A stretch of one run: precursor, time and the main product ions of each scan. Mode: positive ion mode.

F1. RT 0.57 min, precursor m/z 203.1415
M/Z        I
=====================
86.077     93
86.101     439
87.082     90
87.105     100
120.089    178
129.104    78
130.071    87
132.107    1000
143.043    112
157.077    134
157.137    340
160.098    78
174.970    90
176.019    112
176.993    118
178.983    84
184.002    122
185.125    140
185.938    131
191.034    103
200.144    81
203.141    838

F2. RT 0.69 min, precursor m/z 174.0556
M/Z        I
=====================
99.010     141
102.093    158
110.012    94
115.079    68
132.004    141
143.026    128
150.022    329
151.041    145
155.927    103
156.089    133
156.139    1000
157.142    222
161.055    162
164.082    137
171.032    137
174.057    496

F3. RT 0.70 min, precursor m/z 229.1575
M/Z        I
=====================
84.945     56
86.100     175
118.090    59
124.994    82
128.065    87
128.957    141
129.061    56
129.108    118
130.089    56
141.044    59
141.108    56
163.941    101
163.969    73
165.989    62
181.957    101
186.959    85
186.988    76
188.977    127
202.040    62
204.973    127
217.148    76
229.157    1000

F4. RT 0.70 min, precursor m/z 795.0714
M/Z        I
=====================
173.048    44
174.056    228
189.081    37
266.975    41
417.015    48
447.415    57
457.660    40
487.036    35
488.307    46
493.597    35
507.536    41
581.046    35
581.822    46
587.811    46
607.101    44
622.031    45
623.580    44
644.011    1000
645.006    134
687.660    44
729.923    40
789.565    41

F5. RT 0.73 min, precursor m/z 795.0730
M/Z        I
=====================
174.054    150
175.052    56
205.964    40
241.971    42
242.923    43
244.044    42
293.065    46
324.935    37
375.980    50
380.232    42
458.991    42
539.941    43
580.160    50
583.387    53
623.024    55
634.115    43
643.912    55
644.008    1000
645.018    141
646.985    62
666.574    43
703.990    40

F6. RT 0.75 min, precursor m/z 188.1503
M/Z        I
=====================
86.101     349
87.104     122
87.124     110
97.971     99
114.100    85
121.065    57
125.060    48
128.111    578
131.122    289
132.122    67
136.946    64
137.019    50
145.138    1000
146.135    223
147.117    50
159.974    73
163.942    53
167.015    60
177.014    67
178.995    55
181.950    99
182.935    62

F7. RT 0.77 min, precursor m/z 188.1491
M/Z        I
=====================
85.091     51
86.103     917
87.105     66
97.971     58
117.034    45
118.947    51
121.034    69
128.110    488
131.133    64
145.065    73
145.137    1000
146.138    105
151.044    58
152.076    64
153.957    49
159.973    75
163.942    111
170.064    199
170.128    71
173.015    47
181.953    84
188.152    300

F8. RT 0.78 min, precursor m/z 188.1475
M/Z        I
=====================
82.943     94
86.102     420
89.945     52
99.031     73
114.059    60
114.100    94
118.936    76
120.083    60
125.097    55
128.111    1000
129.112    57
129.133    81
131.125    70
132.106    60
140.058    138
145.137    942
152.051    68
159.021    141
166.965    60
170.067    298
181.943    99
188.148    279

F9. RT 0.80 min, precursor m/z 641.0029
M/Z        I
=====================
144.065    220
242.979    260
245.933    220
291.941    250
309.960    220
329.017    250
342.931    340
353.917    350
371.023    270
393.980    320
444.990    250
463.754    310
501.969    260
519.999    250
538.870    270
541.654    280
571.547    280
583.734    310
599.495    230
602.031    1000
603.043    270
641.007    850

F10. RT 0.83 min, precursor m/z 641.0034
M/Z        I
=====================
223.997    200
244.160    200
252.061    208
254.924    183
330.944    183
334.902    183
372.923    267
373.963    208
394.419    183
395.980    267
416.018    200
437.700    192
438.048    250
448.664    408
481.810    217
523.555    200
557.405    217
577.471    267
602.022    717
631.839    208
639.292    358
641.007    1000

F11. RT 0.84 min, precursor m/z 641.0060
M/Z        I
=====================
186.084    178
218.939    146
225.022    153
245.166    185
269.971    127
287.947    146
293.941    140
317.067    134
333.952    191
334.065    146
353.012    204
389.229    178
478.854    223
500.002    134
518.020    134
564.045    166
566.131    178
602.021    605
603.015    159
617.988    166
622.030    287
641.003    1000

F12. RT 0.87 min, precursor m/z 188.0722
M/Z        I
=====================
86.102     209
105.938    85
113.006    118
113.957    65
114.978    85
115.984    91
118.069    183
127.127    118
127.983    88
128.111    229
128.956    75
131.009    69
134.868    69
134.967    91
141.166    72
145.134    91
146.064    340
159.015    72
163.939    144
164.032    105
181.954    274
188.074    1000

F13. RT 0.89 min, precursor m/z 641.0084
M/Z        I
=====================
167.944    303
215.125    323
307.004    202
366.096    303
373.962    202
387.991    404
395.193    273
459.321    242
512.450    232
526.916    323
540.004    222
546.382    212
547.394    232
563.912    212
581.999    283
602.028    1000
602.956    273
619.958    293
622.026    273
635.559    263
639.405    242
641.004    909

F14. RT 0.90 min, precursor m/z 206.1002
M/Z        I
=====================
115.055    24
118.069    163
119.078    18
130.070    26
132.035    26
132.082    57
142.069    54
143.075    48
143.996    17
144.082    103
146.063    586
150.054    18
159.092    150
160.044    21
170.063    47
173.125    27
177.035    20
188.023    35
188.073    1000
188.104    26
189.075    145
206.099    42

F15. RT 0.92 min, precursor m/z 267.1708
M/Z        I
=====================
79.886     57
123.082    53
123.120    46
126.985    41
137.062    524
139.040    46
147.116    42
179.071    120
188.103    59
194.956    59
202.046    72
207.057    39
209.134    65
211.153    44
216.941    46
236.982    39
237.126    41
243.120    39
250.097    39
250.145    487
251.136    48
267.173    1000

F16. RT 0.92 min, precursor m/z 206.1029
M/Z        I
=====================
116.069    17
117.058    15
118.069    115
119.062    15
130.070    22
132.085    57
142.070    24
143.074    23
144.083    79
146.063    454
147.069    60
159.095    97
167.038    19
170.064    21
174.025    16
182.051    15
184.007    17
188.033    32
188.073    1000
189.075    101
190.077    22
202.951    15

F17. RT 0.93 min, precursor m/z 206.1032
M/Z        I
=====================
115.057    21
117.060    16
118.069    137
119.072    17
130.069    28
132.085    86
142.069    51
143.074    48
144.082    115
146.062    385
147.067    42
157.022    27
159.094    67
164.990    14
170.066    35
185.024    15
185.116    19
188.073    1000
189.076    146
194.044    22
201.020    15
201.858    15

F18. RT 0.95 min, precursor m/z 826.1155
M/Z        I
=====================
122.998    68
130.072    60
144.072    60
147.065    65
188.072    232
205.102    172
209.090    89
248.909    60
309.950    65
326.931    63
385.904    60
422.729    70
514.489    65
565.438    81
584.062    68
586.043    68
593.427    78
621.952    73
622.027    1000
623.031    130
705.988    94
775.075    120

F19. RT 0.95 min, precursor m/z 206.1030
M/Z        I
=====================
117.061    29
118.041    15
118.069    144
119.072    29
130.066    30
132.085    44
133.091    18
138.953    16
142.067    38
143.080    95
144.082    61
145.071    15
146.063    404
147.066    43
149.066    27
159.094    51
167.033    18
170.062    135
171.073    18
188.030    21
188.073    1000
189.077    105

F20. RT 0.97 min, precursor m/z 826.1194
M/Z        I
=====================
146.061    80
188.074    356
203.057    98
205.098    286
206.100    115
274.928    133
290.927    148
351.958    80
477.983    83
540.011    75
622.026    1000
622.633    85
623.026    211
634.907    108
643.837    88
644.015    138
644.342    83
658.764    83
682.509    100
736.979    90
747.005    100
773.969    105

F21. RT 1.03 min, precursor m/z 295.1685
M/Z        I
=====================
86.102     217
103.025    46
119.043    55
136.064    1000
137.063    55
155.087    49
164.094    89
165.063    66
166.056    51
168.923    44
177.000    84
177.111    53
189.005    64
201.001    62
206.980    78
216.045    55
253.052    47
255.925    44
258.257    38
259.961    69
279.069    60
287.167    75

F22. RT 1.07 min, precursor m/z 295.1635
M/Z        I
=====================
86.101     155
93.074     33
97.032     38
120.063    35
123.124    51
130.047    55
136.065    1000
154.070    40
162.018    33
163.041    48
166.020    37
166.052    71
178.105    68
185.088    40
218.907    55
222.949    48
228.105    33
235.933    59
245.981    53
253.085    55
292.979    37
293.107    40

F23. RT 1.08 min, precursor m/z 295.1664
M/Z        I
=====================
86.071     132
86.102     151
87.110     74
119.031    126
119.052    74
136.065    1000
140.108    68
151.012    92
153.058    68
155.085    102
164.096    86
165.062    95
166.058    105
168.038    71
212.896    74
233.091    86
247.089    92
248.104    117
250.941    71
251.077    77
255.036    77
278.112    98

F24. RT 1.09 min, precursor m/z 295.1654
M/Z        I
=====================
86.101     325
121.104    57
127.039    49
136.065    1000
163.025    65
163.048    121
167.018    61
167.054    57
168.041    59
182.079    78
183.139    49
230.996    45
237.009    51
252.142    47
258.108    47
272.061    47
272.260    57
273.973    49
277.226    51
279.123    53
287.090    47
295.168    110

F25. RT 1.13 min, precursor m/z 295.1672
M/Z        I
=====================
75.908     100
86.102     381
120.087    134
127.052    97
136.065    1000
137.049    66
141.063    88
149.064    62
149.991    69
158.050    69
159.159    66
194.095    59
201.014    62
201.089    106
203.104    72
208.043    106
223.063    100
235.150    100
240.044    97
244.014    75
277.082    78
295.164    112

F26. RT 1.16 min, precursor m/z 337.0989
M/Z        I
=====================
124.991    737
127.112    684
128.078    579
130.055    526
189.002    421
199.072    974
204.137    500
204.938    763
215.063    474
231.052    631
259.046    579
272.910    605
280.160    579
282.883    500
284.911    447
290.055    684
292.954    658
295.079    895
297.880    1000
326.108    474
331.209    500
334.861    631

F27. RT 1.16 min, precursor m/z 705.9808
M/Z        I
=====================
84.919     66
84.965     93
151.014    56
285.011    56
295.004    86
411.924    64
426.820    74
443.165    59
457.979    69
488.857    74
513.077    69
547.997    86
602.031    98
604.940    74
624.010    76
630.966    64
638.019    86
643.895    76
644.016    1000
645.025    230
685.991    78
705.983    537

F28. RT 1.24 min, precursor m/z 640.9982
M/Z        I
=====================
193.099    152
267.941    203
270.004    159
287.107    188
296.981    181
308.966    181
342.285    196
370.918    181
376.836    159
404.841    188
518.013    304
520.012    174
551.520    203
552.255    188
582.017    174
602.030    1000
605.129    174
607.566    174
617.974    196
619.965    159
621.943    225
624.745    181

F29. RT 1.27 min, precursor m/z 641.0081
M/Z        I
=====================
213.095    172
245.916    153
269.970    178
280.994    141
312.988    129
337.964    135
414.000    209
449.485    196
474.468    190
487.852    129
492.195    153
492.576    166
512.998    209
516.963    129
518.183    129
569.847    153
583.602    135
592.926    129
601.984    147
602.025    172
630.996    147
641.010    1000

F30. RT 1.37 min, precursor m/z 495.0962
M/Z        I
=====================
107.091    48
147.013    78
165.027    75
176.988    47
183.034    88
187.103    45
191.847    43
199.071    43
201.048    82
227.026    310
245.035    320
251.044    63
261.038    43
343.046    138
343.200    73
343.306    63
352.414    60
361.013    63
361.062    1000
362.062    158
365.055    70
418.829    45

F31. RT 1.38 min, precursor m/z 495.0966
M/Z        I
=====================
147.016    48
165.026    58
167.004    30
173.075    20
183.035    79
201.048    31
209.013    76
215.022    36
226.974    24
227.025    145
228.029    27
245.035    287
246.039    25
247.040    22
263.042    29
298.944    20
343.049    72
344.056    43
361.003    55
361.059    1000
362.064    289
419.195    22

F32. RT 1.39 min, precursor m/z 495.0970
M/Z        I
=====================
147.013    41
165.026    44
183.035    46
191.001    92
201.045    35
203.027    35
209.017    92
227.026    188
228.034    41
245.034    414
245.210    23
246.042    54
263.053    33
343.045    117
344.050    35
351.005    24
360.956    39
360.985    64
361.060    1000
362.003    25
362.065    219
363.060    40

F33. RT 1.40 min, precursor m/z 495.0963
M/Z        I
=====================
147.014    22
165.025    45
167.002    12
183.038    40
191.003    14
201.048    25
209.012    37
227.026    109
228.021    23
245.035    286
246.037    28
263.048    21
276.038    15
343.051    69
344.052    20
361.061    1000
362.064    215
363.064    26
379.046    16
379.081    17
384.082    30
447.239    14

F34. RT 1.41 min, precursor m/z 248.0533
M/Z        I
=====================
79.062     100
107.053    1000
127.095    66
131.005    63
132.111    95
147.016    120
153.061    63
172.015    169
181.036    848
183.032    149
184.990    69
190.043    192
191.001    72
197.017    69
215.022    80
221.067    106
227.028    115
227.051    97
228.029    66
234.180    100
245.035    370
246.040    77

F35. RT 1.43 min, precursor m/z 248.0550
M/Z        I
=====================
107.055    361
108.055    80
120.083    103
149.020    43
162.113    45
162.983    56
165.027    56
172.031    241
173.144    58
173.979    60
181.036    1000
183.037    98
183.978    49
190.042    147
199.037    45
201.046    111
219.056    58
226.024    74
227.029    85
228.042    49
245.005    63
245.034    533

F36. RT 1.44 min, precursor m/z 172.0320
M/Z        I
=====================
84.966     71
97.104     74
102.966    100
107.052    1000
112.078    78
113.065    81
122.021    74
129.024    97
130.980    74
131.932    133
131.997    68
134.942    68
144.007    87
148.018    126
150.016    207
163.004    55
165.030    87
166.025    97
167.040    97

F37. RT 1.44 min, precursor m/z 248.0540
M/Z        I
=====================
84.968     89
97.113     127
104.058    80
107.053    769
130.126    77
146.057    99
165.024    191
172.030    380
181.000    157
181.037    1000
190.037    80
191.000    89
192.009    114
201.044    123
209.011    117
212.132    108
224.984    86
227.023    271
231.024    111
244.987    93
245.038    568
246.038    207

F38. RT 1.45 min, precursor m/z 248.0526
M/Z        I
=====================
107.053    768
108.056    232
115.044    55
153.056    99
158.022    94
160.982    63
165.019    99
172.033    279
181.036    1000
183.035    170
188.037    68
189.037    60
190.043    136
196.995    73
201.163    78
209.025    60
219.059    99
227.021    123
228.024    55
245.004    97
245.038    541
246.038    128

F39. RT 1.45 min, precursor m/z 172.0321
M/Z        I
=====================
102.972    51
105.053    106
107.053    1000
108.060    158
125.107    116
147.012    55
148.019    87
150.019    450
150.125    55
153.999    87
165.019    55

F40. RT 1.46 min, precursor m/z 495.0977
M/Z        I
=====================
100.079    16
105.033    16
165.023    46
179.005    20
183.034    28
185.016    18
191.005    41
201.047    63
209.014    46
227.025    80
231.055    16
245.035    237
263.047    42
307.053    16
343.018    19
343.052    43
361.015    54
361.059    1000
362.062    157
363.071    20
379.073    16
384.082    18

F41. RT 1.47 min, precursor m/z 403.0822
M/Z        I
=====================
127.035    116
172.031    92
183.146    106
187.111    1000
187.150    403
188.148    89
201.053    149
209.010    195
215.140    96
223.054    119
224.988    106
245.035    231
250.971    92
251.038    92
270.020    106
287.059    149
359.055    129
360.030    109
361.062    505
362.063    221
363.118    92
373.224    109

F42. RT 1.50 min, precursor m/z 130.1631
M/Z        I
=====================
79.002     148
84.964     87
101.065    77
102.897    61
118.037    100
130.164    1000

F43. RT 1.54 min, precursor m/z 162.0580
M/Z        I
=====================
84.967     14
116.052    39
134.064    53
139.031    26
139.057    20
144.044    92
145.052    20
146.063    13
153.030    24
162.058    1000

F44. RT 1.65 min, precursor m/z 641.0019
M/Z        I
=====================
272.940    252
282.031    323
317.174    242
321.094    444
366.985    263
434.229    293
466.956    242
488.462    252
490.285    283
497.138    323
499.582    252
503.396    232
506.017    303
534.752    252
569.120    313
580.351    293
594.250    232
597.263    444
602.028    1000
603.028    515
611.019    242
641.011    858

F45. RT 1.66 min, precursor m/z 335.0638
M/Z        I
=====================
84.089     47
123.063    38
140.028    54
185.166    38
206.024    56
208.017    43
217.136    45
220.128    41
223.869    40
229.121    70
238.035    54
248.038    38
264.017    41
268.045    67
282.024    133
283.002    67
300.034    104
310.160    45
317.114    128
331.219    68
333.167    54
335.069    1000

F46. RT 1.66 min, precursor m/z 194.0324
M/Z        I
=====================
81.074     143
107.053    185
135.047    1000
135.881    168
165.100    235
175.079    168
188.971    260

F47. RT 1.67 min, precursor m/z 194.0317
M/Z        I
=====================
120.139    152
135.046    1000
136.091    128
150.067    122
159.003    207
169.974    183
170.106    201
170.978    159
171.021    128
173.032    171
180.988    201
192.042    219

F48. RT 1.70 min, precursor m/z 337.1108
M/Z        I
=====================
86.105     271
127.046    193
136.078    163
156.890    181
164.077    283
174.090    133
204.008    126
206.107    120
206.921    133
220.031    241
240.147    169
260.936    169
273.009    187
282.030    163
298.946    163
305.080    133
308.986    126
309.665    247
317.054    133
321.172    229
331.229    133
335.068    1000

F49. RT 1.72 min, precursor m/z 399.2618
M/Z        I
=====================
84.082     76
86.101     85
97.032     137
115.965    85
118.090    82
131.012    82
133.975    82
163.045    73
187.108    1000
188.111    229
201.061    79
207.065    82
256.099    76
258.012    137
265.081    128
288.937    79
313.206    119
326.109    88
329.221    76
355.226    85
366.106    76
377.029    156

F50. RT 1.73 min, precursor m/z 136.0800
M/Z        I
=====================
89.943     58
105.022    40
105.035    139
106.999    88
114.973    76
136.079    1000

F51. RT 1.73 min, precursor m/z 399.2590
M/Z        I
=====================
81.061     79
86.100     180
133.975    90
137.084    90
149.011    76
175.092    70
185.163    98
187.111    1000
188.110    115
213.160    79
229.052    76
250.160    81
258.008    104
265.074    90
277.981    124
338.165    90
353.104    73
363.230    81
367.000    216
377.009    84
377.206    70
377.343    73

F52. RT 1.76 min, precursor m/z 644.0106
M/Z        I
=====================
134.066    24
140.074    28
225.089    32
289.963    20
337.112    23
357.086    27
386.336    22
415.766    24
415.916    23
461.974    23
527.649    26
560.627    34
577.926    23
581.944    23
583.007    23
589.285    33
601.974    39
602.013    49
603.019    22
641.013    177
641.514    76
644.010    1000

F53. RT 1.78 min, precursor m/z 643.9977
M/Z        I
=====================
179.037    220
212.915    235
271.966    197
298.960    205
321.890    197
369.937    227
374.990    265
380.267    235
380.834    265
452.524    212
470.551    205
564.455    227
564.618    212
602.018    879
604.720    394
640.901    273
640.950    235
641.003    1000
641.211    227
641.263    197
641.486    197
641.979    326

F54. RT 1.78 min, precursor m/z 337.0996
M/Z        I
=====================
100.080    605
120.999    526
133.064    789
171.084    631
212.078    684
225.010    526
228.172    553
239.138    447
244.063    474
250.106    763
277.163    684
286.039    1000
301.944    579
302.203    474
313.210    447
330.926    579
331.221    447
335.071    447

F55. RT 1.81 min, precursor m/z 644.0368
M/Z        I
=====================
116.078    297
195.033    315
253.037    306
266.932    261
272.003    297
292.129    279
316.017    270
337.202    279
342.813    270
347.668    279
420.001    252
421.218    369
434.963    297
468.845    261
474.216    297
480.019    288
480.707    306
535.012    288
602.025    711
622.022    297
641.007    1000
641.497    351

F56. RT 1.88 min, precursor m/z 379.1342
M/Z        I
=====================
158.059    85
171.154    94
200.139    115
216.093    544
243.121    94
246.107    134
260.142    94
261.141    137
276.151    106
286.098    122
287.097    140
288.136    237
307.043    103
314.206    85
325.120    115
331.229    182
338.057    112
342.186    85
348.029    103
358.027    88
377.059    97
379.134    1000

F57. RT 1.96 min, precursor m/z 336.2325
M/Z        I
=====================
84.054     416
86.101     338
119.077    390
130.069    325
145.023    428
147.048    714
152.094    325
170.145    325
171.154    559
185.115    364
206.118    532
218.066    351
226.040    364
239.990    325
252.172    455
267.064    390
273.074    338
297.067    312
313.204    532
320.120    364
320.219    299
336.233    1000

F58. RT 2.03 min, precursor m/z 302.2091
M/Z        I
=====================
86.102     287
120.087    160
143.005    91
143.120    1000
144.128    196
165.103    91
171.089    193
171.115    958
171.202    91
172.077    166
185.130    190
186.090    130
187.106    100
200.069    345
210.080    124
217.098    311
230.932    103
231.116    151
231.168    257
241.098    112
259.110    550
267.109    130

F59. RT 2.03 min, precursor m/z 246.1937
M/Z        I
=====================
84.965     75
85.040     49
85.086     65
86.101     1000
87.105     118
91.061     58
102.038    49
112.114    45
132.101    88
134.067    43
146.118    67
152.078    69
161.025    43
162.976    45
171.156    49
194.122    65
202.090    60
202.954    47
211.162    54
216.125    56
219.056    77
242.097    41

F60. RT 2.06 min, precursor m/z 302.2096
M/Z        I
=====================
86.101     292
132.104    83
134.083    81
143.121    390
144.127    90
157.137    236
171.118    315
172.079    145
173.082    119
183.056    132
185.131    153
200.072    648
201.075    79
217.100    379
231.113    113
231.177    168
241.099    155
242.094    115
259.111    1000
278.966    79
283.111    335
284.115    198

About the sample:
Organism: Homo sapiens
Instrument: impact
This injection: method: C18 reverse phase, ESI positive, Maxis Impact HD; time: day 0; extract: ethanol-water (9:1); clinical group: healthy; material: feces
Study: Malawi Legume Study
